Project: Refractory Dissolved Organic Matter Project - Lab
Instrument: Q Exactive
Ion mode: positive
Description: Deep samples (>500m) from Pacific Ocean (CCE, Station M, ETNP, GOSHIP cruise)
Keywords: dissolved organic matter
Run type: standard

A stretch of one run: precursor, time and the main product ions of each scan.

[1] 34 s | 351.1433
351.143 100.0
164.920 46.9
166.915 37.7
90.976 29.7
224.874 10.5
132.128 9.2
302.348 7.3
152.025 6.9
71.909 6.2
179.170 6.1

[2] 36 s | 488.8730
164.920 100.0
80.947 61.6
196.865 44.7
222.878 43.5
254.822 28.1
224.876 20.7
198.862 19.6
256.821 18.5
82.945 16.8
138.906 16.6

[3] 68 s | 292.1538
292.155 100.0
274.144 1.8
285.142 1.7
274.110 1.2
275.104 1.1
246.113 1.0
255.099 0.9
194.100 0.9
274.070 0.8
284.139 0.7

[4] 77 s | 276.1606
276.159 100.0
258.039 1.8
85.028 1.1
248.055 1.0
258.112 0.8
138.054 0.7
216.102 0.6
258.076 0.6
244.097 0.6
230.116 0.5

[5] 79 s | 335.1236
318.102 100.0
318.138 91.9
319.129 84.7
290.108 74.8
292.162 61.0
318.171 59.1
308.114 47.9
319.093 44.4
318.059 42.7
276.096 40.3

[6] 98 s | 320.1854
320.186 100.0
302.141 1.5
302.106 1.4
302.066 1.0
303.098 1.0
303.135 0.8
260.102 0.7
275.102 0.7
274.110 0.7
302.031 0.7

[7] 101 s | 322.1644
305.113 100.0
277.117 29.2
261.148 24.8
243.140 24.0
305.149 23.1
305.077 21.2
261.123 20.9
291.096 19.6
306.093 18.4
279.131 14.3

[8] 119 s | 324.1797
324.181 100.0
306.136 3.0
163.061 2.6
306.101 2.6
278.099 2.2
307.126 1.7
292.082 1.7
260.091 1.2
288.125 0.9
306.173 0.8

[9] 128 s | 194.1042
194.103 100.0
176.106 1.5
162.091 1.4
124.050 0.7
176.070 0.5

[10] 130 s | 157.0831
157.085 100.0
142.077 2.6
129.069 2.6
129.037 1.2
139.076 1.2
125.060 1.0
125.023 1.0
143.034 0.7

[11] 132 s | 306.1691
306.171 100.0
288.127 1.9
288.082 1.6
289.118 1.3
261.122 0.9
260.089 0.9
288.161 0.8
246.074 0.8
278.098 0.8
118.086 0.6

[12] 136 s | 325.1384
325.141 100.0
307.130 25.0
293.114 9.2
279.134 8.7
289.118 4.9
307.095 4.5
308.111 3.8
293.159 3.7
307.175 3.6
262.105 2.7

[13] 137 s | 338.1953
338.196 100.0
226.081 92.9
321.148 44.3
277.166 35.0
267.181 25.4
321.108 22.1
293.113 12.9
295.176 11.7
307.128 9.3
293.151 8.2

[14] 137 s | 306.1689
306.169 100.0
288.125 2.0
260.147 1.7
288.088 1.2
260.091 1.1
118.086 0.8
288.160 0.8
289.118 0.8
288.013 0.7
232.094 0.7

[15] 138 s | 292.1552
292.156 100.0
274.109 1.8
259.128 1.3
246.110 0.9
264.121 0.8
274.143 0.8
260.088 0.6
232.096 0.6
275.138 0.6
204.138 0.6

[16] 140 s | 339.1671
339.165 100.0
226.081 17.5
321.151 8.7
277.165 7.2
267.181 4.4
321.110 4.4
307.130 2.1
295.175 2.1
293.114 2.0
293.153 1.6

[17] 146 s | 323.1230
323.125 100.0
305.114 21.3
291.099 8.3
305.150 7.2
287.104 4.4
277.119 4.3
273.086 3.1
263.103 2.8
291.134 1.9
166.097 1.7

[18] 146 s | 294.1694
294.172 100.0
276.084 3.0
276.119 2.4
276.163 1.4
248.091 1.4
248.127 0.9
262.104 0.9
277.120 0.7
266.099 0.7
204.101 0.6

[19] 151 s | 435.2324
72.080 100.0
435.227 13.8
245.149 11.4
417.120 5.6
417.172 4.8
389.131 3.7
399.115 3.1
391.145 2.2
403.106 2.2

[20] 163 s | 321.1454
321.146 100.0
303.133 4.2
289.117 2.8
259.144 1.0
219.112 0.9
277.156 0.9

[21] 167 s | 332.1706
172.096 100.0
314.201 83.8
314.147 76.0
302.173 57.2
98.059 54.1
154.085 53.5
80.049 47.6

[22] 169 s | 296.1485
296.151 100.0
250.143 26.5
165.090 11.4
238.107 10.3
191.106 8.4
149.096 6.9
208.132 4.6
278.175 4.5
223.132 4.3
192.100 4.1

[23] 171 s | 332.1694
314.196 100.0
296.185 18.6

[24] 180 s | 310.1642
310.167 100.0
250.143 13.0
252.122 11.6
88.039 11.5
165.090 6.6
191.106 5.2
192.100 3.9
149.096 3.4
223.132 2.9
232.133 2.5

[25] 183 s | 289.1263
289.125 100.0
257.055 1.1
99.044 0.9
271.071 0.7

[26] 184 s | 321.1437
321.146 100.0
303.133 22.0
271.107 8.9
289.117 5.5
277.154 4.9
261.124 1.3
178.109 1.1
245.128 1.0
275.138 0.7

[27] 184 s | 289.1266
289.123 100.0
257.128 5.4
271.108 3.8
245.129 3.0
229.100 2.3
261.125 2.2
271.146 1.8
186.087 1.4
257.095 1.4
243.112 1.1

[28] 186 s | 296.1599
296.160 100.0
162.102 1.5
278.176 1.1
279.135 0.6
278.101 0.5

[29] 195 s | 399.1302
399.126 100.0
160.108 7.3
367.106 3.5
381.167 3.0
381.211 2.5
323.160 1.8
367.152 1.5
324.189 1.4
158.133 1.1
211.143 0.8

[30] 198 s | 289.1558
289.156 100.0
257.128 19.9
271.107 4.0
271.145 0.9
261.160 0.8
229.134 0.7

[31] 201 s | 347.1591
347.163 100.0
315.133 75.7

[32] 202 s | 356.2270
356.223 100.0
338.197 5.1
296.189 2.9
109.885 2.7
150.808 2.5

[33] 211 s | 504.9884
285.154 100.0
124.957 64.3
76.075 61.9
317.019 56.6
69.001 53.2
91.869 50.5
64.073 48.8
67.011 47.0

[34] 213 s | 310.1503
310.151 100.0
310.202 10.3

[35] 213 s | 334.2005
334.203 100.0
316.191 1.2

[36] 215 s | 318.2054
318.208 100.0
245.177 9.9
244.169 3.0
274.217 1.5

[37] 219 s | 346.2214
346.225 100.0
328.211 29.1
102.054 22.5
120.065 18.7
284.220 4.2
310.201 3.5
245.153 2.6
263.161 2.6
266.211 2.0
147.115 1.9

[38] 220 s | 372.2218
372.219 100.0
117.054 2.0
354.192 1.9
304.214 1.5
354.140 1.1
339.194 1.0
354.229 1.0
325.171 0.8
149.993 0.7
110.039 0.6

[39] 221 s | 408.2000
408.197 100.0
250.083 31.3
114.102 24.8
366.177 2.7
320.184 2.7
182.021 2.7
72.081 2.0
349.152 2.0
340.196 1.6
391.173 1.3

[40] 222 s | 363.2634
363.264 100.0
331.130 3.2
345.144 2.8
319.200 2.5
331.167 1.7
345.183 1.7
303.133 1.4
317.149 1.2
345.223 0.9
289.117 0.7

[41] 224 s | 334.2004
334.202 100.0
334.166 18.7
334.237 17.7
334.128 5.0
333.186 1.0
333.224 0.7

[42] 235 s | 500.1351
199.155 100.0
342.018 37.7
500.133 29.6
114.102 24.4
186.134 23.9
228.194 18.3
200.158 12.2
260.183 11.8
213.170 7.9
340.197 5.8

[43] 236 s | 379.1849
379.188 100.0
347.159 47.1
347.122 1.7
315.132 1.6
361.177 1.5

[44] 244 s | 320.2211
320.223 100.0
260.200 2.7
278.211 2.3

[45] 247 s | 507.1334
507.133 100.0
199.147 20.5
244.168 18.6
227.143 11.0
372.079 4.2
489.127 3.5
183.831 2.4
66.050 2.4
483.235 2.2
384.915 2.2

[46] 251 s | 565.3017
467.325 100.0
300.231 41.7
449.315 10.8
533.177 5.8
547.193 5.5
150.091 4.6
86.096 4.4
150.128 4.4
519.202 4.3
282.224 4.3

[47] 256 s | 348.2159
348.215 100.0
316.189 4.5

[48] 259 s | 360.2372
360.239 100.0
102.055 34.8
120.065 34.1
342.227 27.1
343.230 8.1
324.216 4.2
147.116 4.0
245.153 3.9
217.158 2.8
263.164 2.7

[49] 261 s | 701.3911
701.390 100.0
700.373 10.3

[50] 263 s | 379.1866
379.188 100.0
231.075 17.0
347.163 9.5
347.123 7.1
361.177 4.4
305.113 3.3
361.139 3.2
329.149 3.1
255.104 3.0
185.071 2.8

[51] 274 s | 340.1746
294.169 100.0
203.106 47.6
262.143 31.2
207.137 29.6
175.111 28.5
295.173 24.9
234.148 21.7
308.148 19.8
202.122 17.2
280.153 17.1

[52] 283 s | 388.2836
388.284 100.0
388.246 20.5

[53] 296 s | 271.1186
253.161 100.0
211.111 88.6
225.126 51.4
243.101 47.5
157.049 43.8
211.148 43.4
211.075 38.6
197.095 37.9
243.138 36.8
253.096 35.3

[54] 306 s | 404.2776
404.281 100.0
386.268 2.2
163.136 1.9

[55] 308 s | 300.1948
300.197 100.0
226.159 1.2
229.182 1.1
282.186 0.5

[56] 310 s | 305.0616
273.123 100.0
259.132 12.1
245.120 11.3
245.077 10.7
230.117 10.2
231.101 9.0
287.131 8.7
277.124 8.6
243.136 8.0
228.101 7.9

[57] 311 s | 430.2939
430.298 100.0
274.216 13.0
412.284 5.6
190.158 2.7

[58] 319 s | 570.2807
472.304 100.0
110.096 33.0
570.283 14.6
454.294 3.2
490.317 2.2

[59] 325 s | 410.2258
410.226 100.0
372.253 1.5
154.086 1.0
373.255 1.0
96.080 0.7
310.172 0.7

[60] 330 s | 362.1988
298.200 100.0
362.194 58.5

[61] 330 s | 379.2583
379.259 100.0
361.246 9.0
301.143 3.4
319.121 3.2
347.117 2.9
361.169 2.8
319.150 2.8
347.158 2.4
287.128 2.3
348.144 2.1

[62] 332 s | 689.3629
689.362 100.0
176.106 57.2
601.346 36.3
602.349 27.2
177.110 12.3
206.117 6.8
603.352 6.2
234.112 5.7
216.101 1.8
293.149 1.4

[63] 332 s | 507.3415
507.345 100.0
489.332 26.4
430.294 8.7
196.133 6.3
172.097 5.4
471.319 5.3
130.085 5.2
336.252 4.9
318.242 4.7
110.096 4.0

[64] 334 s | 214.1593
214.158 100.0
213.070 1.0

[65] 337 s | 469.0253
450.113 100.0
190.122 57.7
156.100 55.5
191.124 38.1
220.954 34.9
238.142 32.5
369.274 31.6
395.253 28.5
376.073 28.4
437.265 25.2

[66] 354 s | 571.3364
553.239 100.0
535.229 37.9
196.133 24.5
494.202 24.0
136.111 17.3
499.251 10.5
453.185 10.2
234.148 9.4
471.198 9.1
554.242 8.7

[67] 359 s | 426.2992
176.107 100.0
288.195 10.4
408.289 6.3
358.223 4.1

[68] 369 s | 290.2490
290.247 100.0
138.127 12.6
205.097 0.9
139.131 0.8
231.101 0.6

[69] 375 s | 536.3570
536.365 100.0
491.362 76.7
518.349 31.7
492.364 29.2
448.340 24.1
110.096 17.9
500.340 6.4
210.149 5.7
430.334 4.7
473.346 4.1

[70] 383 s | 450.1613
414.185 100.0
412.187 74.4
450.161 71.1
415.188 62.4
413.190 58.3
396.174 15.6
166.125 14.3
175.147 14.2
397.177 12.8
126.094 12.4

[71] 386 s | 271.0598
271.059 100.0
251.049 0.6

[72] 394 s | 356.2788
356.282 100.0
123.116 14.6
140.143 11.8
58.065 10.7
217.143 2.7
84.080 2.2

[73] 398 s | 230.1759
202.084 100.0
215.085 71.5
215.162 54.6
198.148 45.3
202.123 38.8
172.955 22.9
114.090 22.4
170.105 22.2
198.090 14.8
184.120 14.8

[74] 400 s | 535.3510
491.361 100.0
492.364 29.1
516.385 4.6
265.234 3.9
264.231 2.8

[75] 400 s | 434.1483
195.056 100.0
434.144 96.1
81.069 62.0
223.050 57.9
398.173 49.8
156.019 45.8
69.974 44.6
307.803 39.6
202.977 37.2
431.999 36.4

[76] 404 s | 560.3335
560.331 100.0
542.320 19.3
486.296 15.9
524.308 4.9
156.101 4.8
468.285 3.5
541.366 1.6
182.153 1.5
450.279 1.3
196.134 1.0

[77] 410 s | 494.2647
96.080 100.0
494.267 41.7
396.289 30.1
378.278 22.9
152.019 6.3
476.259 5.8
362.794 5.7
376.010 5.5
478.950 5.2
331.961 5.2

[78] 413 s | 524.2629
524.265 100.0
436.246 30.0
420.252 24.2
394.236 8.9
464.242 7.4

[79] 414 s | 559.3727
559.373 100.0
541.362 19.1
182.152 2.1
170.153 2.1
523.354 1.5
233.293 0.8
527.312 0.8
186.139 0.7
230.043 0.7
289.354 0.7

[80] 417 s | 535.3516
473.351 100.0
535.351 27.1
491.362 21.6
517.345 8.3
322.254 4.5
264.233 4.2
473.260 3.1
517.402 2.9

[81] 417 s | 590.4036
166.122 100.0
590.411 68.8
140.106 61.9
196.132 33.2
558.378 22.7
122.096 10.9
572.397 9.4
554.334 5.8
402.215 4.5
540.370 3.1

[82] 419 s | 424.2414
392.216 100.0
424.242 18.3
391.222 13.7
393.219 7.9
354.242 4.5

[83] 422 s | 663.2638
491.363 100.0
619.270 53.0
485.063 9.3
214.158 7.3
552.834 6.7
77.002 6.4
248.994 6.3
323.337 6.2
179.962 6.0
183.944 6.0

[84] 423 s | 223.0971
217.064 100.0
203.049 49.9
211.053 22.1
193.064 21.4
195.116 17.8
189.070 13.0
169.064 12.7

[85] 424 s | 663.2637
491.361 100.0
619.272 52.4
663.255 10.6
192.137 6.5
229.182 5.7
214.158 5.3
492.365 5.2
156.101 4.5
196.132 3.1
256.205 2.5

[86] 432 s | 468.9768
468.976 100.0
174.067 13.2
169.013 6.0
175.075 5.4
186.015 2.0
342.072 1.3
326.950 1.2
300.971 1.1
324.062 0.7
176.078 0.6

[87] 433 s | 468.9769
468.977 100.0
174.067 12.2
169.013 5.5
175.075 5.0
186.015 1.9
342.072 1.3
326.951 1.3
300.971 1.1
324.061 0.7

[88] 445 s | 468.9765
468.976 100.0
174.067 12.0
169.012 5.4
175.075 5.0
186.015 2.1
326.950 1.3
342.072 1.2
300.971 1.1
176.078 0.5
324.062 0.5

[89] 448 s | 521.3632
477.373 100.0
521.364 27.2
476.370 11.6
475.367 6.8

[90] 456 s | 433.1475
335.038 100.0
401.116 93.8
237.002 84.5
143.118 67.7
401.155 67.5
303.011 61.5
389.192 57.7
355.189 57.7
415.211 53.3
373.204 52.3

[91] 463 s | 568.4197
568.422 100.0
550.408 51.2
326.231 20.2
170.117 16.7
551.413 11.2
532.398 10.5
480.363 7.3
470.299 6.8
462.356 6.4
308.221 6.1

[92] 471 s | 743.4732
743.472 100.0
683.451 16.0
682.448 5.1
725.460 3.6
665.446 2.4

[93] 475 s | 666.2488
538.336 100.0
539.339 34.5
142.086 10.4
548.140 5.5
538.266 3.1
538.234 2.7
540.342 2.6
512.164 2.0

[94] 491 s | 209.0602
209.059 100.0
149.096 1.3
181.100 1.0
177.090 0.9
149.132 0.8
163.111 0.7
135.116 0.7
135.080 0.7
191.106 0.6
177.127 0.6

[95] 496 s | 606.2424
606.241 100.0
478.330 23.1
479.333 16.4
229.182 12.6
256.205 7.4
230.186 3.1
257.208 2.7
434.340 2.6
435.344 2.2
352.300 1.9

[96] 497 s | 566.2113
566.207 100.0
438.298 53.7
240.173 15.7
225.163 15.5
420.289 12.5
254.190 11.6
211.148 8.3
535.442 7.6
322.250 5.7
207.067 5.6

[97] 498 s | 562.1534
544.325 100.0
184.097 44.5
544.404 15.2
298.166 14.8
97.065 14.5
461.278 13.2
327.196 12.4
198.112 11.4
158.081 11.4
319.100 10.3

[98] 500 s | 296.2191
296.223 100.0
157.100 3.4
174.127 3.2
264.195 2.6
197.133 2.3
268.207 2.3
96.081 2.2
198.141 2.2
254.059 2.2
237.164 2.1

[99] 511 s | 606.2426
606.242 100.0
229.182 14.6
256.205 11.6
479.337 5.2
562.252 4.0
478.330 4.0
434.340 3.1
230.185 2.5
257.209 2.4
435.346 2.4

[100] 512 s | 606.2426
606.241 100.0
229.182 13.7
256.205 10.5
479.336 5.6
562.251 4.8
478.330 4.5
434.339 3.0
257.209 2.5
230.185 2.3
352.298 2.2

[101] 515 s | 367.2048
367.206 100.0
367.246 76.1

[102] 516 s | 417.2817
112.112 100.0
417.281 80.8
113.115 32.9
399.307 16.0
142.122 4.9
385.162 4.7
339.196 3.8
381.300 3.7
385.203 3.6
399.219 3.6

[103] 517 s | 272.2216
272.321 100.0
272.061 98.2
272.294 17.9
272.117 8.3
271.318 7.9
272.237 4.8
272.153 2.8
271.049 2.3

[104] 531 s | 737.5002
737.500 100.0
737.387 4.0
737.336 2.8

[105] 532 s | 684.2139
520.324 100.0
522.339 31.3
346.186 9.5
556.305 5.7
386.219 5.5
304.299 4.3
573.679 4.2
551.463 3.4
500.676 3.3
193.037 3.0

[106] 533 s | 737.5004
737.500 100.0
737.388 3.2

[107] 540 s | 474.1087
415.035 100.0
344.975 90.3
91.057 28.6
474.108 16.4
433.046 13.0
367.991 7.9
114.073 6.9
362.986 6.1
326.965 4.8
458.082 3.0

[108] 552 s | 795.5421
795.542 100.0
795.416 2.9
795.358 2.7

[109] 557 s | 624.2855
526.310 100.0
624.286 34.1
508.299 19.5
525.315 16.4
606.277 10.9
490.290 5.8
156.101 5.1
434.262 4.1
588.266 4.0
526.212 2.8

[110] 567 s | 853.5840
853.583 100.0

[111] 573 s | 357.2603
357.264 100.0
297.186 7.7
339.232 7.3
325.218 7.0
325.181 6.6
121.101 6.4
177.126 5.6
339.196 5.4
283.168 5.3
107.085 5.1

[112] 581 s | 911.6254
911.624 100.0
615.907 0.5

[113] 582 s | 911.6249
911.625 100.0
911.473 3.9

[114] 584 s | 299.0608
239.142 100.0
281.189 92.0
281.156 71.3
225.162 59.6
211.148 57.1
225.126 54.3
239.178 52.8
271.168 50.7
253.194 49.6
257.153 47.4

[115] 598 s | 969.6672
969.666 100.0

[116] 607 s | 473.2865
473.287 100.0
455.272 4.6
109.100 2.4

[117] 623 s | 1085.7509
1085.750 100.0

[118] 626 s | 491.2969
491.298 100.0
447.346 2.1
431.316 1.9
419.276 1.4
365.156 1.4
109.100 1.2
95.085 1.1
155.030 1.0
199.057 0.9
171.115 0.9
